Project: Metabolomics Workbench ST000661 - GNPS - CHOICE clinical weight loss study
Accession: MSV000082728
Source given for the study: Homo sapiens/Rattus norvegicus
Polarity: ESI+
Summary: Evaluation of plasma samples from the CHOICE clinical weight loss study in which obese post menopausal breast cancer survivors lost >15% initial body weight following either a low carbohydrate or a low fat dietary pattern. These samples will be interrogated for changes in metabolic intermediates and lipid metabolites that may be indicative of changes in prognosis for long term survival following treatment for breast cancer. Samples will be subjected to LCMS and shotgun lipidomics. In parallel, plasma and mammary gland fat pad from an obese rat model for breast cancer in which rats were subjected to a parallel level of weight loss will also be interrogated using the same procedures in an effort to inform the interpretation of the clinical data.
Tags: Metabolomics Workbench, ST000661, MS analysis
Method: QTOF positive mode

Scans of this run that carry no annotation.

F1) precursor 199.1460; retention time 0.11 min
54.9892 8
56.9673 2
57.9376 2
71.9540 3
97.9937 1
98.9764 100
99.0124 1
115.0503 1
116.9855 2
126.9674 2
140.0020 44
144.9545 2
157.0963 6
157.9753 11
158.0121 13
180.9787 4
181.0284 4
181.1206 2
199.1436 13

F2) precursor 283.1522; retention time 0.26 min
59.0636 2
84.0811 3
96.9519 6
98.9757 3
102.9696 2
114.9616 100
116.9651 2
127.0876 2
139.0116 3
140.0356 3
154.0858 2
171.0236 23
182.0799 8
198.1243 2
200.0924 4
200.9712 5
223.1103 5
227.0869 15
241.1241 2
241.1558 6
241.9937 5
283.1545 64

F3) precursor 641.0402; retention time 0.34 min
177.1133 2
308.9264 15
411.0344 70
414.8579 2
429.0533 8
470.9251 3
484.9532 12
520.6892 4
524.8660 4
553.4446 4
580.8286 33
587.0511 75
604.9783 6
605.0684 100
622.2835 1
641.0327 21

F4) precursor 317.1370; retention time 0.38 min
136.9397 54
148.9411 1
152.9758 1
166.9496 1
196.9548 1
218.9432 19
229.1220 1
234.9169 9
234.9858 1
235.0201 2
241.0913 1
255.1166 3
256.9821 1
257.1349 4
257.1570 1
271.1275 1
283.1046 2
299.1242 17
300.1394 2
317.1354 100

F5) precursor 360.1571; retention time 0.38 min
96.9237 20
112.1018 9
112.8966 76
136.9420 21
163.0710 19
179.1400 8
180.0011 4
195.9785 19
223.0808 4
247.0967 19
260.9229 5
272.1365 10
276.9010 29
277.9124 66
278.0550 12
283.1264 10
300.1330 57
300.1645 15
325.1255 37
332.1602 42
360.1554 100

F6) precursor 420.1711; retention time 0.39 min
104.1075 9
112.8957 11
136.9427 21
138.9402 10
158.0377 9
165.9682 10
227.1028 9
238.9275 16
254.9723 12
255.9838 10
280.9580 15
295.9916 16
319.9234 9
321.8985 13
336.9025 9
338.0867 25
339.9746 56
345.9992 8
361.0469 42
362.0666 8
383.9660 100
402.1964 8

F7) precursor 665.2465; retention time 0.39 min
136.9400 29
222.9856 17
234.9202 17
236.9155 19
300.9493 18
302.9444 21
316.9237 16
320.9180 18
371.0684 100
386.9896 17
387.0582 58
387.0985 15
469.0418 84
480.9300 16
482.9279 21
484.9321 37
507.0166 16
566.9203 41
566.9690 21
567.0271 84
567.1198 19
629.2192 19

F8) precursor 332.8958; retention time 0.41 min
136.9417 100
234.1801 1
234.9184 48
332.8954 12

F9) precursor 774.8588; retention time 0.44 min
136.9423 10
218.9442 23
234.9172 23
300.9469 25
316.9211 74
332.8961 18
383.0080 4
398.9246 19
414.8971 21
480.9250 23
480.9879 7
496.8993 47
512.8757 21
578.9047 57
578.9855 6
594.8773 59
610.8556 14
676.8203 4
676.8825 34
676.9505 4
692.8519 3
774.8582 100

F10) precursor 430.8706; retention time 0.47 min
136.9401 79
234.1800 1
234.9173 100
234.9623 1
270.9515 1
331.8551 1
332.8943 67
332.9327 2
370.8506 2
430.8741 9

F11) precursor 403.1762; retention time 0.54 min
116.9663 4
119.0496 14
125.0679 3
129.0643 4
137.0580 3
191.1170 4
208.1427 4
209.1259 26
210.1122 7
218.1321 16
260.1492 4
275.1766 27
283.1155 4
292.2003 34
293.1821 21
302.1161 3
302.1848 55
358.2412 8
375.0855 3
376.2603 100
385.1695 10
403.1820 29

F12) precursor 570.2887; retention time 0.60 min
116.9683 12
134.9784 3
152.9889 1
195.0361 100
376.2639 2
570.2898 64

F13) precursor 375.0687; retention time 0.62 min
59.0658 12
116.9655 4
147.0864 14
149.0595 9
232.9869 77
292.9991 40
302.1916 7
314.9902 100
315.1992 88
357.2753 15

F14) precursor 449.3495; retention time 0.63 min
59.0686 7
74.0980 16
74.1093 4
195.0357 10
246.8473 5
254.9973 4
281.1255 2
335.2050 26
335.2345 4
337.0138 4
376.2572 60
393.1007 5
393.1100 7
414.2290 9
431.2577 17
431.3013 2
431.3203 18
432.2085 5
449.3511 100

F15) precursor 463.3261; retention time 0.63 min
88.0772 9
195.0345 13
195.0570 3
254.9815 2
269.1460 11
293.1823 2
302.1842 1
304.1516 1
335.2293 3
342.0146 5
343.0497 1
351.0396 7
376.2613 100
377.2647 3
386.1705 1
445.1964 3
445.3393 7
463.3267 90

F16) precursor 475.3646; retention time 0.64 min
59.0637 6
60.0657 2
83.0867 2
100.1133 6
292.2005 2
293.1927 2
302.1827 6
337.1459 2
355.1566 2
373.1987 2
376.2589 70
397.1653 2
397.1878 3
414.2089 2
415.1568 2
415.2112 30
416.2122 4
421.3101 2
433.1944 2
439.3271 3
457.3262 4
475.3629 100

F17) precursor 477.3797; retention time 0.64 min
84.0837 2
102.0920 1
102.1289 24
200.2165 2
213.1297 2
254.1986 6
255.2101 2
299.2023 2
300.2116 4
301.2140 10
302.1855 4
327.1724 4
339.1640 9
339.1866 1
357.1779 2
376.2572 24
377.2606 2
399.1935 18
417.1951 29
419.1818 3
435.2134 7
477.3797 100

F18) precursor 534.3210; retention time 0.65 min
86.0960 1
104.1092 3
116.9686 1
159.0902 1
184.0718 22
414.1979 4
456.2017 3
474.1280 2
474.2278 4
498.2265 3
516.3057 9
534.3194 100

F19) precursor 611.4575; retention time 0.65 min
59.0704 8
195.0353 47
196.0392 20
197.0368 11
219.1734 21
232.9836 28
236.1427 8
236.2099 10
293.0036 34
376.2666 88
417.1726 8
473.0981 11
533.1909 13
551.1160 41
551.2008 46
551.2352 12
551.3097 18
552.2018 15
555.0837 6
555.1053 9
593.2885 12
611.4541 100

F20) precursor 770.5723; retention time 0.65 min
376.0816 2
376.2607 57
377.2629 100
378.2654 60
393.2866 30
394.1679 1
394.2897 56
395.2371 1
395.2917 33
582.8558 2
710.3152 2
753.5178 17

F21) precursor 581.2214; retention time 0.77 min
116.9683 10
134.9784 2
152.9890 1
195.0358 100
521.1736 1
581.2230 53

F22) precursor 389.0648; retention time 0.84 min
116.9684 34
134.9780 5
152.9884 2
195.0360 100
329.0085 2
371.0551 15
389.0665 6

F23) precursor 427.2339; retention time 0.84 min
59.0635 22
59.0698 19
116.9684 15
195.0313 11
217.0150 2
232.9916 8
427.2354 100

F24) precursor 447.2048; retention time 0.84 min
105.0728 1
165.0302 16
195.0382 7
232.9803 2
241.0609 8
253.0847 9
297.1339 11
335.0877 4
353.1855 29
391.1416 18
405.9530 11
429.0213 9
430.2815 2
447.2048 100

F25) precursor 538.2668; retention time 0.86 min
147.0197 3
175.0148 2
184.0730 7
195.0335 3
195.0399 2
223.0641 8
281.0514 1
331.1316 18
339.0398 4
369.1830 6
377.0885 2
377.1125 3
387.1956 17
395.1054 24
422.1246 2
433.1596 17
433.1853 1
451.1680 80
479.1068 3
481.1761 3
493.2132 53
538.2712 100

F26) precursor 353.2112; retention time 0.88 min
111.0446 4
145.1053 6
146.8734 30
148.1156 11
148.8933 10
156.0924 13
164.1130 7
195.0336 17
226.1675 21
232.9839 72
233.9812 16
242.1855 5
242.1965 3
250.9951 8
256.2220 11
270.1006 3
282.2299 6
293.0025 53
300.2421 38
318.2478 49
318.2805 3
353.2086 100

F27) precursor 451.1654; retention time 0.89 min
117.0124 1
147.0220 3
165.0338 6
175.0172 7
175.0348 2
181.0276 1
227.0446 2
231.0759 3
232.9788 2
254.9889 1
275.0682 7
306.8786 1
313.1240 2
321.0287 4
331.1324 25
339.0456 3
377.0943 10
387.1924 15
390.9785 7
395.1047 31
433.1544 14
451.1656 100

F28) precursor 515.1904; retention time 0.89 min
217.0127 5
409.1774 25
409.2100 2
473.1469 59
473.1650 8
515.1942 100

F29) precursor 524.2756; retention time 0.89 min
165.0311 2
231.0766 1
275.0753 2
321.0336 2
331.1316 12
339.0373 2
377.0929 6
387.1950 8
395.1036 17
433.1551 8
449.7489 1
451.1662 100
507.2246 5

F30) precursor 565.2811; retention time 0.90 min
59.0645 9
116.9669 3
159.0161 2
195.0356 23
268.9498 4
286.9613 1
311.0004 6
329.0084 17
353.0427 4
369.1859 1
369.8961 2
370.9403 1
371.0545 100
509.2179 8
523.1942 1
565.2815 81

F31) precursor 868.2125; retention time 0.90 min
498.1508 1
511.1624 3
526.1658 2
559.1545 5
560.1486 2
570.1693 8
614.1608 100
672.0416 1
674.1829 16
674.2241 1
807.9803 2
808.1915 61
808.2455 3
868.2139 78

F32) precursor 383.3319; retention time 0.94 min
59.0653 2
81.0718 2
93.0722 1
121.0991 2
195.0379 1
213.1380 3
247.2386 2
281.1254 1
291.1637 2
320.2122 3
323.2243 2
338.2189 2
338.9846 2
342.2142 3
355.3341 2
365.3141 4
365.3458 2
366.1767 1
366.2191 9
366.2604 6
366.3009 5
383.3309 100

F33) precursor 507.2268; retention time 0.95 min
83.0619 2
195.0343 37
231.0826 8
331.1356 14
377.0948 9
395.1019 15
405.9369 5
433.1589 3
446.9733 9
451.1666 100
489.1137 6
507.2259 6

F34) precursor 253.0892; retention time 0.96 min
59.0638 38
88.9374 2
114.9517 2
116.9677 81
123.0423 1
134.9784 7
152.9891 3
165.0576 1
195.0359 100
253.0894 10

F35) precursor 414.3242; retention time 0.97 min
85.0365 6
119.0857 10
217.0200 5
232.9849 4
355.1056 13
396.3126 4
397.2174 11
414.3184 100

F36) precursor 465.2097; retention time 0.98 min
58.8931 5
59.0681 14
195.0378 19
349.0954 100
385.2954 29
405.1510 27
406.1667 18
465.2116 99

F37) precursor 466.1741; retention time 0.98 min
59.0654 2
175.0198 3
184.0700 1
195.0384 6
195.0596 1
337.0214 42
337.0403 21
349.0919 15
391.8476 4
393.0845 91
393.1108 4
405.9430 9
406.1625 2
449.1493 100
449.1747 7
466.1727 48

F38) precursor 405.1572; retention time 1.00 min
57.0758 1
97.0787 1
116.9680 11
119.0266 3
149.0228 3
152.9861 1
156.9529 3
175.0157 23
180.9763 1
195.0357 34
227.0501 3
293.0362 19
321.0919 2
349.0961 100
349.1217 4
363.9593 2
371.0537 1
379.2831 3
386.9297 2
405.1619 73

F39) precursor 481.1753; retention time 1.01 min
83.0529 3
165.0294 3
175.0182 2
177.0291 2
181.0271 2
195.0404 17
213.0549 1
227.0466 4
231.0827 3
245.0889 1
256.9646 1
257.0471 1
266.1259 1
283.1086 2
313.1187 10
369.0505 7
369.1744 1
369.1880 1
425.1120 60
463.1463 3
479.6549 2
481.1764 100

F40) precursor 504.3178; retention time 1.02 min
89.0643 5
133.0882 2
195.0352 10
195.0443 5
196.0403 3
217.0988 8
218.0970 8
239.1469 29
298.1205 10
310.2458 10
323.9507 10
355.9932 4
383.9686 36
407.3371 100
424.3645 62
443.9925 74
448.1763 16
487.2991 8
504.3116 8

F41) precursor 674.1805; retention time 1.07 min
195.0360 3
339.8799 6
441.9864 58
479.9615 9
479.9876 3
498.1596 8
559.1417 39
560.1495 10
570.1072 4
570.1729 5
614.1646 100
614.2211 6
617.9868 4
618.0114 20
636.0039 4
636.0253 6
674.1828 55

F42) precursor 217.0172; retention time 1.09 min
83.0514 8
98.9760 2
100.0755 2
158.0117 14
217.0184 100

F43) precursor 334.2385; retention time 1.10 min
98.0639 2
140.0693 10
146.8716 20
148.8886 24
152.0698 5
154.0878 10
163.1502 6
182.0808 7
232.9174 3
232.9829 100
250.9944 12
256.9720 9
293.0030 63
299.1530 8
311.0096 5
334.2364 24

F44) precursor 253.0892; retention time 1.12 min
59.0641 43
59.0889 1
88.9383 3
114.9531 4
116.9683 76
134.9779 5
152.9879 3
159.0096 1
177.0265 1
195.0358 100
253.0900 9

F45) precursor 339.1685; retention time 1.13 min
98.9772 18
114.9629 7
127.0851 8
129.0654 2
158.9953 11
159.0082 7
219.0176 10
227.0440 33
256.1194 3
256.9626 100
283.1077 32
339.1639 45

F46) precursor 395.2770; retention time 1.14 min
127.0867 2
140.9849 9
149.0232 5
195.0364 9
201.0445 52
232.9830 14
233.9850 5
252.1358 3
253.1416 5
261.0439 11
293.0021 9
294.0106 4
335.2114 5
335.2205 3
335.2370 3
337.2095 3
353.9424 4
359.2914 4
377.1415 11
377.3001 5
378.2667 14
395.2784 100

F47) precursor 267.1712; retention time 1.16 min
57.0808 6
80.9777 11
98.9855 100
99.0092 2
139.0520 2
155.0477 26
165.1612 1
197.1320 4
207.0799 4
211.1087 17
225.0933 13
225.1230 1
249.1622 1
249.2312 9
267.1719 39

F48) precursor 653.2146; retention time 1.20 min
59.0658 15
146.9821 4
383.2576 2
524.3680 2
653.2162 100

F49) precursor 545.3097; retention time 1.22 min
86.0982 2
124.9998 5
184.0732 100
185.0759 24
527.3343 8

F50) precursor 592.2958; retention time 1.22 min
87.1003 2
104.1077 7
105.1190 3
146.9827 4
162.9431 3
184.0716 3
293.1781 4
409.2747 4
417.1673 3
473.1957 6
476.2399 6
531.2577 7
532.2640 21
532.2817 10
533.2523 52
562.3073 5
566.3328 2
575.0927 10
575.2282 19
590.3253 6
590.4264 4
592.2952 100

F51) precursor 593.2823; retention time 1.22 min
104.1055 11
105.1101 8
116.9654 21
195.0357 100
203.0076 2
399.2368 27
477.2564 3
531.3081 7
533.2621 34
534.2521 36
534.2704 11
536.0561 7
563.3105 4
567.3168 7
576.1104 22
576.2316 7

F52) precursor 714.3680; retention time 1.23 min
184.0730 31
502.3295 2
520.3406 100
714.3711 20

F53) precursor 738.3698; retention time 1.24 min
184.0734 25
526.3297 4
544.3401 100
738.3696 17

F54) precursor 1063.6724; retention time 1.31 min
184.0735 2
502.3295 1
520.3403 11
526.3297 1
544.3402 11
623.4401 1
647.4399 1
1060.2911 2
1063.6724 100

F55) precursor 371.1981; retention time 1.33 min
57.0721 2
71.0530 1
101.0624 1
116.9707 5
141.0113 1
159.0201 20
165.0311 1
184.0736 2
195.0380 10
215.0828 15
268.9508 2
329.0070 3
371.1978 100

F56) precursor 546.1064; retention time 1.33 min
60.0838 2
86.1009 5
104.1097 14
105.1111 4
125.0015 18
166.0622 6
184.0739 100
185.0781 22
186.0778 4
526.3364 6
527.3379 27
528.3365 11
543.6193 2
544.3394 16
544.3693 2

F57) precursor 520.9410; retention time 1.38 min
60.0840 2
86.0981 6
104.1087 20
125.0013 12
166.0631 4
184.0743 100
185.0800 1
258.1102 4
337.2763 6
443.2566 2
502.3303 44
503.3331 5
518.6968 7

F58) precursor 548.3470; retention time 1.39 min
60.0837 1
86.0983 2
104.1073 4
105.1152 5
184.0730 19
185.0755 9
186.0821 11
187.0788 2
530.3428 5
530.3597 2
546.6102 4
548.3514 100

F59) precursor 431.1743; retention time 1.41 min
83.0498 2
83.0584 1
116.9683 7
134.9903 2
147.1151 1
195.0358 22
195.0591 3
223.0509 5
237.0849 30
237.1131 1
243.0177 4
271.2056 9
279.1136 8
319.0475 3
319.0669 1
335.1702 1
335.1873 3
375.1089 14
375.1260 5
431.1749 100

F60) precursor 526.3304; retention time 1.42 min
86.0973 5
104.1093 11
124.9999 3
135.1174 3
161.0196 9
181.0272 10
184.0736 19
227.1960 2
287.2634 3
337.2756 10
385.2719 30
385.3061 11
423.2524 19
465.7858 2
467.2746 100
508.2884 28
508.3195 2
524.7097 10

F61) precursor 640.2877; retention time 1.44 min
104.1113 2
184.0753 1
203.0082 4
262.0787 9
287.9943 2
304.0265 1
360.0495 5
465.1726 2
471.1655 2
520.3368 2
524.2403 2
524.2585 2
537.1908 48
537.2340 1
542.3196 6
544.3019 6
558.3134 7
580.1599 6
584.2613 1
622.0053 2
638.2349 3
640.2892 100

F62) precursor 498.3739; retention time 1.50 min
86.0980 3
87.1004 1
125.0004 4
127.0047 2
184.0735 100
185.0765 46
186.0780 32
315.2782 1
480.3368 9

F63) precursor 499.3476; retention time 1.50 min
60.0837 1
86.1030 1
104.1065 1
125.0041 3
127.0033 2
184.0733 56
185.0758 30
186.0777 31
187.0786 9
201.0452 1
314.2759 1
366.0284 2
481.3267 3
481.3499 3
493.3633 1
497.7784 2
499.3474 100
